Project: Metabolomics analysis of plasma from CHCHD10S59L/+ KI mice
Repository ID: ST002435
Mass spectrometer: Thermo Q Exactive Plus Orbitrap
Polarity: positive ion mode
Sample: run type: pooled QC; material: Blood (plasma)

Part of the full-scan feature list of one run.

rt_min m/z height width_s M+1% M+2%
1.57 547.521 3.6e5 7 - -
1.58 160.097 1.8e6 7 - -
1.58 169.978 1.3e6 4 - -
1.58 113.964 8.1e5 5 - -
1.58 130.967 4.5e5 4 - -
1.58 245.060 4.1e5 10 - -
1.58 746.503 3.8e5 8 - -
1.58 276.164 3.4e5 5 - -
1.58 251.103 1.5e6 6 18 -
1.59 202.108 1.7e6 6 - -
1.59 233.983 4.3e5 3 - -
1.59 184.097 1.7e6 7 18 -
1.59 261.124 1.1e6 9 - -
1.59 181.061 6.3e5 3 - -
1.59 301.177 1.4e6 7 - -
1.59 258.186 3.9e5 4 - -
1.60 356.292 2.8e6 6 22 -
1.60 259.170 7.3e5 5 - -
1.60 226.081 6.9e5 10 - -
1.60 267.181 5.4e5 9 - -
1.60 409.190 3.5e5 11 - -
1.60 195.123 3.4e5 13 - -
1.60 260.150 9.5e5 5 - -
1.60 97.040 8.5e5 8 - -
1.60 281.197 5.4e5 9 - -
1.60 127.112 3.4e5 8 - -
1.61 224.084 2.1e6 19 - -
1.61 277.181 6.8e5 5 - -
1.61 151.112 4.0e5 8 - -
1.61 125.016 5.6e5 16 - -
1.61 314.216 3.7e5 7 - -
1.62 146.118 1.5e6 9 - -
1.62 267.135 7.5e5 4 - -
1.62 342.276 5.0e5 4 - -
1.62 129.091 5.0e5 8 - -
1.62 402.298 4.4e5 4 - -
1.62 338.245 4.4e5 5 - -
1.62 482.360 3.9e5 8 - -
1.62 372.287 1.5e6 3 23 -
1.62 384.287 1.1e6 4 - -
